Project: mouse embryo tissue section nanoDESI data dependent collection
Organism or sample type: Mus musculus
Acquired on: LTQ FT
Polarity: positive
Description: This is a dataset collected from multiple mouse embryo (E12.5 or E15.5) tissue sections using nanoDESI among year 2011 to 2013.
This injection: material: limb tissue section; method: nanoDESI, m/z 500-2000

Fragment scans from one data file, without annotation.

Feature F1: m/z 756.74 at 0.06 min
m/z (Th)	I
551.5998	18
571.4023	16
572.4653	81
573.5002	57
695.4720	102
696.4548	1000
697.4818	468
698.5602	24
723.5450	12
737.6562	21

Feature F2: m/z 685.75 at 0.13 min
m/z (Th)	I
567.9301	272
608.0818	259
611.8136	289
625.2505	560
626.0982	676
627.4716	1000
640.5936	296
648.7192	445
666.4860	257
667.4427	559

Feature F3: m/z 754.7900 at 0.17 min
m/z (Th)	I
549.4604	16
570.5045	12
571.4489	140
637.9355	12
693.4586	16
694.3987	116
695.3974	1000
696.5256	19
717.7835	16
735.3963	10

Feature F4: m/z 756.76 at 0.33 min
m/z (Th)	I
551.4657	25
572.5029	37
573.5118	114
695.3976	37
696.4271	451
697.3884	1000
713.4578	13

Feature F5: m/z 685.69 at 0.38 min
m/z (Th)	I
611.1862	404
624.1170	439
625.0925	1000
626.2999	985
627.2753	855
665.6273	321
666.6271	365
667.3021	342
667.8500	348
668.6168	400

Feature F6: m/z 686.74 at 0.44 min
m/z (Th)	I
538.0463	633
539.1212	547
587.7059	387
625.1924	385
627.0353	931
627.7759	495
649.9164	512
667.6151	774
668.5040	1000
669.7456	488

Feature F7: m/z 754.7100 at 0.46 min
m/z (Th)	I
571.4946	151
694.4350	478
695.3791	1000
696.4831	116
709.9646	41
717.8106	42
721.3890	47
735.4155	93
735.9791	51
736.6726	43

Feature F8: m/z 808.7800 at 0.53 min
m/z (Th)	I
624.5212	39
625.5161	184
720.5234	137
721.6326	45
747.5099	31
748.4805	395
749.4214	1000
764.4280	47
789.4850	47
790.5803	30

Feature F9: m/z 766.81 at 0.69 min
m/z (Th)	I
625.5908	270
706.8769	438
707.6392	504
719.3789	161
722.4650	199
723.4466	1000
724.3788	152
729.9150	160
747.3882	326
748.8351	284

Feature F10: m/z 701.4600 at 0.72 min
m/z (Th)	I
639.5480	266
640.4212	215
641.4014	1000
642.3031	322
643.0681	186
657.5534	150
663.7722	167
681.6479	206
682.4052	177
683.5892	221

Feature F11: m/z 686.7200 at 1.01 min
m/z (Th)	I
625.5671	291
626.2145	182
626.7770	213
627.6266	1000
628.5295	331
629.4786	320
649.7096	244
667.3643	689
668.2637	174
669.6108	407

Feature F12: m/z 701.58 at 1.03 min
m/z (Th)	I
584.1171	165
639.7469	127
640.6772	247
641.4986	1000
642.4895	406
643.4774	425
663.8306	165
682.4016	212
683.2993	229
684.4556	139

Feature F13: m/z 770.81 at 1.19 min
m/z (Th)	I
465.1883	167
485.3499	108
487.3680	90
710.4063	1000
711.4819	539
712.5441	175
725.6168	114
726.4761	150
751.6782	137
752.8024	80

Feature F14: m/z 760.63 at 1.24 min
m/z (Th)	I
569.0939	127
699.4297	200
700.3499	1000
701.5370	275
702.7183	98
727.6401	127
741.5685	389
742.5889	129
743.3421	89
743.9591	78

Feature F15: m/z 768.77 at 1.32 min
m/z (Th)	I
463.3706	109
465.2690	395
485.3150	231
708.4641	271
709.4802	1000
710.5929	282
724.4858	371
725.4760	145
726.5804	90
749.5566	172

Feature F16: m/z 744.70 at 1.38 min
m/z (Th)	I
461.4325	85
555.0079	128
683.4926	266
684.4903	1000
685.4655	639
686.5342	167
707.7605	112
725.6521	425
726.6448	148
727.7672	178

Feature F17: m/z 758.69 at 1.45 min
m/z (Th)	I
552.4897	14
573.4973	16
574.5116	74
575.5078	21
697.4857	108
698.4041	1000
699.4111	174

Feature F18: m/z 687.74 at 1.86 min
m/z (Th)	I
611.9031	222
627.4070	354
627.9080	249
628.7741	691
629.4887	1000
650.9259	350
656.5127	230
668.6319	210
669.4647	502
670.1306	261

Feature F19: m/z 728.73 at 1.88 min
m/z (Th)	I
545.5010	92
667.2521	147
668.3670	583
669.4413	1000
670.4603	104
683.4577	130
684.5551	128
695.3251	64
709.3978	214
710.3602	104

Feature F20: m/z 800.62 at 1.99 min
m/z (Th)	I
543.5670	24
739.4891	100
740.4631	1000
741.5040	274
742.7775	46
756.1657	61
757.6136	45
763.3861	24
781.6516	111
782.8505	77

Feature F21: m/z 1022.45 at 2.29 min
m/z (Th)	I
873.7095	257
902.6474	331
917.4493	349
961.7946	286
962.8526	530
963.8519	458
964.8187	310
1002.6691	644
1003.8104	1000
1004.8919	445

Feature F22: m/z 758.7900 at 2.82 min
m/z (Th)	I
501.4032	11
573.5554	15
574.5136	67
683.8331	11
697.4641	115
698.3990	1000
699.5052	108
700.6945	12
739.4882	30
740.7948	13

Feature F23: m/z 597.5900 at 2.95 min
m/z (Th)	I
409.3136	86
435.2337	1000
436.2251	193
453.2325	137
509.2817	136
537.1470	186
538.2310	165
539.1431	152
552.0147	86
560.9149	107

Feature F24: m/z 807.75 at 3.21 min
m/z (Th)	I
623.5603	80
625.4784	181
719.4297	342
720.5350	105
721.4735	82
747.3580	1000
748.4978	306
749.3632	808
763.4262	133
789.7039	79

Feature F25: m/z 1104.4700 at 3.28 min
m/z (Th)	I
685.5442	1000
1045.5455	31
1084.9579	90
1085.7256	224
1086.4128	78
1102.9531	109

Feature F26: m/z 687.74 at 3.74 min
m/z (Th)	I
625.7598	304
626.7779	362
627.4172	437
628.0490	522
628.6423	414
629.3916	1000
654.1326	280
668.9227	390
669.5228	407
670.4772	335

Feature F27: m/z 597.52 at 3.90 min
m/z (Th)	I
409.3127	103
435.2081	1000
436.1954	184
453.2106	126
509.3517	133
537.2065	99
538.0669	74
538.9319	92
553.3748	52
579.3301	123

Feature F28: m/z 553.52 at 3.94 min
m/z (Th)	I
313.1839	551
493.0707	191
494.0579	223
495.1418	172
496.3117	173
506.1759	223
509.1983	1000
510.3151	358
521.3737	169
535.3090	184

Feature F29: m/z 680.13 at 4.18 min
m/z (Th)	I
619.1661	853
620.8019	989
621.6548	474
642.7423	512
643.8143	428
647.4055	908
648.5174	421
660.4139	687
661.3550	1000
662.4277	624

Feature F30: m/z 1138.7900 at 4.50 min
m/z (Th)	I
1049.2820	141
1077.9368	362
1078.8228	247
1079.5547	179
1080.0934	390
1091.9552	123
1105.7225	170
1107.8602	122
1119.1167	778
1120.0891	1000

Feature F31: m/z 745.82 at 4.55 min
m/z (Th)	I
554.9080	307
684.3930	327
685.4467	1000
686.3765	711
687.1536	604
687.8569	392
703.4445	729
726.6253	660
727.4674	519
728.1083	544

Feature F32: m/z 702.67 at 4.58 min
m/z (Th)	I
447.3775	297
475.4152	223
571.2911	216
641.7084	503
642.4285	517
643.4621	1000
644.2979	273
683.5264	627
684.5624	524
685.3677	328

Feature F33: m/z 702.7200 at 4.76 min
m/z (Th)	I
447.3828	346
634.0579	370
641.2137	380
641.9663	544
642.9308	1000
643.8744	446
644.8888	361
669.1993	356
683.6542	591
685.5812	436

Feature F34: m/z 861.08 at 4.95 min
m/z (Th)	I
772.6093	383
773.5765	410
800.5750	623
801.5134	1000
802.7039	474
828.7427	264
829.7103	398
841.7570	431
842.7971	341
843.7187	302

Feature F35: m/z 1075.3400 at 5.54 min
m/z (Th)	I
1013.8458	467
1014.9506	444
1016.0625	402
1017.1152	338
1029.6957	449
1041.8451	578
1043.6722	274
1055.8121	1000
1056.7081	610
1057.8810	591

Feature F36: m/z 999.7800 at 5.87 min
m/z (Th)	I
685.5422	356
937.9800	162
939.1074	124
939.9497	232
940.8974	168
979.7620	272
980.7501	180
981.5594	196
982.8810	114
997.7016	1000

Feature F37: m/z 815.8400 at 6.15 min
m/z (Th)	I
559.4918	411
673.5809	377
755.5339	885
756.6161	650
757.7382	496
771.4937	1000
772.5582	380
783.6345	458
796.7160	699
797.8070	949

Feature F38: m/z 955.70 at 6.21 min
m/z (Th)	I
865.9449	148
895.8404	349
909.7522	225
910.5704	112
923.7358	99
935.8235	555
936.9289	301
937.8849	193
938.7346	229
953.7637	1000

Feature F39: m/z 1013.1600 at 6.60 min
m/z (Th)	I
923.6124	233
951.8450	436
953.0971	385
953.9883	743
954.7977	241
967.4824	232
979.8652	635
993.6996	1000
994.7151	627
995.7943	632

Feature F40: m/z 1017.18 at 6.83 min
m/z (Th)	I
685.5643	446
931.4222	270
955.7601	207
956.4077	435
957.7432	490
983.7814	230
984.7501	344
997.7043	1000
998.6978	872
999.7759	569

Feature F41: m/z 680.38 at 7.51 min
m/z (Th)	I
532.9664	209
617.4695	232
618.4980	204
619.3155	391
621.3088	781
635.5123	207
647.4419	840
660.6779	423
661.5606	1000
662.4648	312

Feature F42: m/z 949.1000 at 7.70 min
m/z (Th)	I
303.0677	1000
889.0070	464
889.8111	388
891.7327	194
903.6696	405
917.6914	330
929.4335	738
930.1019	391
930.8169	616
931.7455	524

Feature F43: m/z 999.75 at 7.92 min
m/z (Th)	I
685.6027	648
938.6704	249
939.6171	467
940.8019	331
953.8850	267
979.8650	429
980.9322	428
981.8501	452
982.8044	258
997.8032	1000

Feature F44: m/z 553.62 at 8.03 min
m/z (Th)	I
313.1541	1000
493.1459	361
495.2455	224
496.3439	254
506.1797	175
509.2019	784
510.2292	184
521.3683	319
534.1512	251
535.2314	357

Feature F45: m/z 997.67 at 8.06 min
m/z (Th)	I
685.5598	639
935.9241	424
936.7093	501
937.7816	954
938.9188	420
939.8795	542
951.8978	369
977.8438	1000
978.9006	749
979.8686	909

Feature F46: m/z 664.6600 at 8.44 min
m/z (Th)	I
495.3665	11
551.2640	207
552.2833	91
603.4133	16
605.1602	22
607.2981	1000
608.3045	311
633.4396	13
645.5942	23
647.3604	25

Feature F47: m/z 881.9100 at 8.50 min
m/z (Th)	I
599.4406	374
780.6721	642
793.6110	786
798.3344	466
822.1340	667
822.9443	405
836.8273	466
837.8695	351
862.7255	1000
863.9288	487

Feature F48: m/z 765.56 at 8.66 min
m/z (Th)	I
677.5424	252
679.6257	271
705.5052	250
706.7601	334
719.6094	429
721.4468	542
732.6106	1000
745.8820	260
746.6661	863
747.6814	385

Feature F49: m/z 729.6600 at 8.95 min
m/z (Th)	I
641.6437	80
669.3555	1000
670.3938	415
671.5427	243
684.5038	143
685.5860	102
692.5036	78
710.2233	118
710.8954	120
711.6143	285

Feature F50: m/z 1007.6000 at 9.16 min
m/z (Th)	I
920.7689	241
947.9575	655
949.7771	527
962.0402	564
969.9102	253
975.6972	290
987.8356	656
988.6481	537
989.6436	1000
990.6285	250

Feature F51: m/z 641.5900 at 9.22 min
m/z (Th)	I
283.2191	401
579.8246	372
581.2720	786
582.2817	684
583.4350	803
597.5505	381
608.4261	628
609.5187	606
622.5815	410
623.3941	1000

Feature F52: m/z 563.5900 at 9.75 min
m/z (Th)	I
394.3574	248
487.4448	358
501.3388	273
503.3048	338
504.3305	668
505.4720	854
518.5063	199
530.4561	262
544.4508	1000
545.4597	726

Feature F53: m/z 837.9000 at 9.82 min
m/z (Th)	I
583.5299	273
777.5611	1000
778.5489	904
779.6297	524
780.5208	328
791.1671	234
793.5488	341
818.4916	279
819.5808	527
820.6411	332

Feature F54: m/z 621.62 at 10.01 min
m/z (Th)	I
559.4338	281
560.3613	238
561.3477	331
562.3461	358
563.3367	626
576.4012	168
577.4264	171
588.4440	281
602.3795	572
603.3514	1000

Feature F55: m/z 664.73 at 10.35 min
m/z (Th)	I
495.2867	13
551.2805	192
552.2808	96
603.5269	18
605.3752	17
606.7250	22
607.3555	1000
608.3214	321
645.3468	20
647.3221	29

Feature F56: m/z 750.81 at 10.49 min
m/z (Th)	I
668.8852	489
691.0795	327
691.6677	688
693.2969	580
705.5574	609
717.6262	724
718.7722	309
719.5824	1000
731.5710	725
733.6879	635

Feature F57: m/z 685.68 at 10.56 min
m/z (Th)	I
429.1333	409
598.5062	383
625.3774	349
626.1361	608
627.5469	1000
641.3657	508
654.4703	364
667.3644	923
668.0179	358
668.6393	311

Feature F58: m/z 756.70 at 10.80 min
m/z (Th)	I
485.3675	47
573.5686	117
695.6230	140
696.4855	225
697.3818	1000
698.5422	200
711.4056	95
723.3660	80
737.6470	362
738.8106	102

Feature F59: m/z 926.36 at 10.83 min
m/z (Th)	I
864.5979	561
865.5830	805
866.8198	1000
868.2709	530
880.8132	403
881.6818	455
906.7363	804
907.4357	406
907.9630	781
908.8696	887

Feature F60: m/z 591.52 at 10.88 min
m/z (Th)	I
531.2354	658
532.3557	474
533.3076	439
544.3874	191
545.3838	257
546.4470	216
547.4879	209
559.4177	295
572.3430	603
573.3677	1000
